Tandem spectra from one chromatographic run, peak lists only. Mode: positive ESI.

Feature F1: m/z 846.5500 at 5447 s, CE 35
460.5219:12 606.2567:19 618.0316:6 646.5126:16 688.3493:19 704.5748:8 706.2374:13 728.5397:11 730.2388:8 746.3585:35 746.9876:12 765.7947:6 783.6585:5 785.8162:9 792.6236:13 810.5639:27 818.8842:6 828.4564:100

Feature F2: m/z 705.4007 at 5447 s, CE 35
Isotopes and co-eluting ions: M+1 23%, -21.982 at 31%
543.4671:100 544.4527:19

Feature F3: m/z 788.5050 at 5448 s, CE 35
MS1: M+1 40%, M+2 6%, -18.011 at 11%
279.3216:4 504.2276:3 603.2372:17 612.5655:8 629.4688:7 630.3146:16 647.4409:5 652.4673:35 669.9263:8 670.5684:19 673.9619:3 683.6187:3 700.4097:4 727.6218:4 752.3624:44 769.2238:16 770.4031:100 771.3067:8

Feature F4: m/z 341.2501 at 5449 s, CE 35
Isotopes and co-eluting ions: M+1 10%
109.0834:2 111.1503:2 301.3171:4 307.1101:5 324.3497:6 325.3393:100

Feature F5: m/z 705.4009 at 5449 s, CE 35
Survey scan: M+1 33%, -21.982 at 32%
347.0281:2 543.4540:100 544.4991:14 645.3726:3 667.6963:3

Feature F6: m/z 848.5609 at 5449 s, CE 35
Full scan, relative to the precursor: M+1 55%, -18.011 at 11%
339.0723:5 551.3858:5 690.6379:22 691.5154:32 719.3963:9 730.5585:39 731.5280:26 787.6215:6 789.4656:5 790.2713:5 794.2712:21 795.6375:6 812.3429:19 813.4819:53 815.3095:9 830.5140:58 831.5193:100 832.4363:50

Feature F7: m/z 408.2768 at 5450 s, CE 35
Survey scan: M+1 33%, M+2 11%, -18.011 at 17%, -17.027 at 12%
123.1023:15 151.0255:12 169.1588:15 183.0266:10 249.7607:14 261.1164:14 265.0398:16 281.2412:15 301.0400:19 336.2651:15 338.7175:20 343.0154:13 359.2657:14 371.8515:10 377.1320:30 380.3878:18 390.3102:100 391.1546:13

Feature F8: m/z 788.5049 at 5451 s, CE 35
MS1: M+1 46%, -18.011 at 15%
351.3411:6 399.0231:5 451.2735:5 560.2877:4 603.7026:12 611.3746:4 612.4970:14 616.4467:4 629.9289:31 630.6208:11 645.5146:7 646.4891:7 647.3970:7 652.6649:25 751.7780:9 752.4705:29 769.2446:9 770.3967:100

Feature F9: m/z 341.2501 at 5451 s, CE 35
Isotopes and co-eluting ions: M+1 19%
121.0191:2 247.2422:4 305.2131:4 323.3426:100

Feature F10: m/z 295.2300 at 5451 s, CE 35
277.2737:100

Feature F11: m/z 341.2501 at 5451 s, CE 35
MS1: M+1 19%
249.1663:3 301.3072:3 307.1541:4 325.2210:100

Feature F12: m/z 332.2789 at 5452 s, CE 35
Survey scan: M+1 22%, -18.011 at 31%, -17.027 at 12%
127.0465:10 128.0599:18 177.0561:21 181.2140:11 183.2372:25 215.2228:21 229.2628:36 239.1296:13 241.0334:10 271.0477:14 279.0449:74 279.6984:17 301.2599:27 303.3399:14 308.7920:12 309.7812:15 314.1086:80 315.0937:100

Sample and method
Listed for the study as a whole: food metagenome, blank sample
Instrument: LTQ-FT (Thermo Fisher Scientific)
Sample: food: Tofu; organism: food metagenome
Study: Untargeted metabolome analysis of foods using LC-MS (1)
